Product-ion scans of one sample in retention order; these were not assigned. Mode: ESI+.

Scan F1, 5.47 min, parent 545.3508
[539.796,134],[536.723,110],[528.431,606],[527.424,999],[526.567,285],
[515.340,118],[513.489,164],[510.356,331],[509.508,167],[501.252,99],
[499.557,171],[489.322,101],[487.221,186],[485.408,141],[484.675,184],
[482.357,101],[478.383,569],[469.323,137],[457.150,187],[447.340,88],
[429.266,94],[424.020,98],[415.283,239],[413.334,158],[401.195,97],
[371.266,134],[369.130,86],[357.260,88],[329.118,163],[328.265,94],
[325.172,100],[313.302,85],[303.242,87],[298.926,86],[267.086,115],
[181.202,101]

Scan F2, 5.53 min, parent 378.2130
[361.139,744],[360.242,999],[359.427,144],[350.361,72],[343.292,141],
[332.223,70],[327.222,131],[322.256,62],[320.275,94],[319.357,114],
[318.219,139],[290.359,111],[289.267,64],[287.239,70],[262.311,126],
[248.148,274],[231.108,165],[169.217,65],[159.092,121],[157.106,310],
[141.152,232],[139.109,115],[137.179,114],[131.117,61],[127.129,73],
[123.057,177],[115.053,232],[113.079,343],[111.113,275],[109.105,98],
[107.047,65],[101.102,279],[99.038,665],[97.120,364],[95.112,143],
[85.101,72]

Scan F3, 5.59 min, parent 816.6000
[758.646,999],[757.726,144],[724.144,51],[723.448,133],[272.284,67]

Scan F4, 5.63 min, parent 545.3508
[322.079,31],[315.351,34],[283.811,37],[274.265,587],[273.262,999],
[272.259,653],[179.030,45],[139.888,35]

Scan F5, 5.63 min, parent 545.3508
[536.174,26],[528.447,50],[527.398,89],[510.398,26],[444.521,60],
[274.275,144],[273.256,999],[272.286,859]

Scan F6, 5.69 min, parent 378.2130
[361.264,999],[360.263,716],[359.371,201],[343.272,288],[342.373,147],
[332.298,69],[331.328,64],[327.318,65],[318.126,82],[315.266,62],
[275.134,75],[273.951,57],[262.244,90],[248.145,348],[231.166,71],
[229.124,58],[179.068,84],[171.174,70],[169.073,61],[157.069,337],
[155.079,76],[142.164,57],[141.157,207],[137.115,126],[131.079,83],
[125.135,88],[123.125,265],[115.117,413],[113.066,350],[111.089,259],
[109.130,102],[101.037,259],[99.042,640],[97.090,273],[83.119,58],
[81.055,63]

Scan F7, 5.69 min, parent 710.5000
[710.494,70],[693.471,54],[692.460,34],[655.910,27],[589.831,25],
[572.050,28],[569.972,26],[322.243,34],[321.241,51],[279.223,119],
[278.220,467],[277.216,395],[260.209,47],[259.205,30],[235.198,45],
[234.193,157],[233.190,229],[210.122,37],[209.118,61],[191.105,26],
[178.115,102],[177.113,212],[175.097,48],[166.094,96],[165.091,139],
[149.096,30],[148.084,30],[147.081,47],[135.091,29],[134.090,223],
[133.086,999],[132.074,41],[131.070,86],[122.069,31],[121.065,106],
[90.063,51]

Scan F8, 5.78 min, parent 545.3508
[537.051,64],[536.100,230],[533.688,81],[528.489,413],[527.505,999],
[526.299,633],[511.502,49],[510.379,167],[509.298,65],[501.317,109],
[499.119,54],[487.259,108],[486.532,58],[485.231,118],[472.315,51],
[471.193,101],[457.332,80],[446.478,60],[445.105,113],[444.130,182],
[416.241,53],[415.358,112],[411.034,53],[383.428,53],[355.317,49],
[353.252,61],[329.328,55],[310.863,59],[273.330,140],[272.323,84],
[267.057,47],[225.155,52],[187.130,54],[186.024,324],[185.028,261],
[184.085,591]

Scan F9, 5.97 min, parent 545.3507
[526.321,75],[480.795,61],[479.832,55],[429.160,57],[413.357,49],
[309.926,52],[231.732,50],[231.236,55],[186.078,383],[185.077,311],
[184.074,999],[161.888,49],[155.009,49],[105.111,169],[104.107,444]

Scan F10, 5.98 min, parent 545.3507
[528.355,187],[527.380,793],[526.396,999],[510.301,78],[509.444,41],
[501.214,64],[487.328,61],[485.290,107],[483.236,22],[473.379,23],
[468.250,23],[457.315,42],[445.209,29],[431.286,26],[415.305,87],
[389.230,30],[381.161,27],[369.303,26],[359.143,27],[355.207,73],
[345.260,45],[343.378,44],[341.238,38],[327.234,29],[325.024,21],
[323.395,26],[311.298,28],[283.195,24],[267.308,55],[265.191,23],
[237.295,22],[225.104,25],[221.123,30],[186.150,48],[185.117,84],
[184.157,155]

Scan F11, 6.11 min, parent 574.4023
[565.194,71],[557.374,130],[556.610,69],[539.305,93],[507.482,44],
[482.421,33],[481.801,171],[481.086,999],[473.061,40],[472.300,50],
[341.174,22]

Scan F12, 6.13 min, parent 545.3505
[545.344,999],[530.489,37],[528.309,148],[527.404,368],[526.375,224],
[510.249,75],[509.486,33],[507.316,45],[499.080,32],[494.386,100],
[485.274,110],[484.492,47],[483.320,49],[478.415,112],[461.244,35],
[458.922,83],[457.479,81],[436.163,52],[415.222,145],[413.347,33],
[401.284,44],[398.945,69],[390.332,82],[387.190,32],[382.235,45],
[381.469,47],[357.875,33],[343.422,85],[333.215,42],[303.248,34],
[297.355,34],[271.056,33],[251.106,57],[193.211,39],[186.103,35],
[184.078,82]

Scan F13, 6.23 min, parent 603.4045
[594.656,25],[586.370,41],[585.311,115],[567.412,23],[545.358,999],
[544.517,37],[536.822,21],[473.289,26]

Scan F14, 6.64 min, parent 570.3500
[553.440,33],[552.381,406],[551.431,999],[550.780,31],[185.071,53],
[184.096,193]

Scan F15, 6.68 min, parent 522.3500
[522.347,23],[504.338,34],[186.078,291],[185.077,385],[184.074,999],
[104.107,32]

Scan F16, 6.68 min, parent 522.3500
[505.060,27],[504.369,999],[503.395,276],[502.448,37],[186.067,203],
[185.081,356],[184.087,822]

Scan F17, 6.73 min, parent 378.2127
[361.271,799],[360.274,999],[359.378,150],[350.277,62],[343.225,195],
[342.256,121],[336.341,55],[332.382,54],[319.394,52],[318.137,153],
[311.261,55],[301.351,52],[290.226,141],[279.703,56],[248.169,247],
[230.955,58],[195.125,62],[171.166,86],[169.211,97],[159.129,83],
[157.083,350],[155.171,108],[151.109,75],[142.111,132],[141.156,124],
[139.097,93],[137.070,113],[131.156,78],[123.019,262],[115.129,285],
[112.994,309],[111.047,171],[109.106,72],[101.114,151],[99.044,551],
[97.035,450]

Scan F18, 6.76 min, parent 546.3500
[546.346,387],[528.336,114],[503.217,24],[485.206,36],[186.078,203],
[185.077,363],[184.074,999],[105.110,139],[104.107,457]

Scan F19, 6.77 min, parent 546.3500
[529.392,250],[528.379,591],[527.427,999],[526.575,33],[186.077,21],
[185.074,87],[184.087,262]

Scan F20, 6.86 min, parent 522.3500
[522.347,170],[504.336,98],[503.334,21],[339.281,23],[186.078,252],
[185.077,388],[184.074,999],[105.110,129],[104.107,423]

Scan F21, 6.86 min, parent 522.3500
[504.987,25],[504.379,999],[503.441,519],[502.480,49],[186.085,61],
[185.082,91],[184.100,264]

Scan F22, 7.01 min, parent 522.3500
[522.346,243],[504.336,97],[461.205,57],[186.078,253],[185.077,387],
[184.074,999],[167.980,21],[105.110,140],[104.107,404]

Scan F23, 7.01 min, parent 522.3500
[505.219,32],[504.369,999],[503.484,151],[502.388,43],[461.177,28],
[186.062,46],[185.050,74],[184.061,181]

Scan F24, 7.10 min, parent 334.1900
[329.693,252],[311.219,265],[215.128,754],[169.087,414],[157.086,420],
[131.070,333],[123.080,410],[115.076,514],[113.060,690],[109.065,330],
[101.060,626],[99.044,687],[97.065,999],[95.086,322]

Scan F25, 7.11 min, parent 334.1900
[317.240,999],[316.297,685],[299.143,222],[298.297,46],[292.261,48],
[289.260,59],[288.296,61],[276.254,56],[271.248,59],[267.132,40],
[257.170,67],[241.178,43],[215.246,175],[211.213,44],[204.161,41],
[203.232,50],[193.180,48],[187.151,73],[171.173,194],[169.023,178],
[167.118,182],[157.177,144],[155.198,41],[151.136,53],[149.022,112],
[131.124,42],[129.041,47],[127.137,59],[125.126,63],[123.128,190],
[115.113,171],[113.112,166],[111.133,91],[109.087,147],[99.094,194],
[97.121,212]

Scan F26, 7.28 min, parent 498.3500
[498.350,31],[480.337,25],[186.078,330],[185.077,369],[184.074,999],
[104.107,54]

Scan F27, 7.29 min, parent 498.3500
[480.382,999],[479.422,606],[478.376,42],[186.070,212],[185.064,371],
[184.069,928]

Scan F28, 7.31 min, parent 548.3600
[530.418,650],[529.438,999],[528.715,33],[186.179,25],[185.062,80],
[184.074,277]

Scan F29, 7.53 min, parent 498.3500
[498.347,107],[480.337,64],[479.333,31],[315.280,20],[314.277,20],
[186.078,204],[185.077,383],[184.074,999],[125.000,20],[105.110,125],
[104.107,393]

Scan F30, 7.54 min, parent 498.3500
[480.333,261],[479.375,999],[185.091,77],[184.079,236],[105.125,24],
[104.123,69]

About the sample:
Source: Homo sapiens
Instrument: LTQ Velos ETD
Clinical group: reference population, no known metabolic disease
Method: LC-MS/MS lipidomics positive mode
Material: blood plasma
Project: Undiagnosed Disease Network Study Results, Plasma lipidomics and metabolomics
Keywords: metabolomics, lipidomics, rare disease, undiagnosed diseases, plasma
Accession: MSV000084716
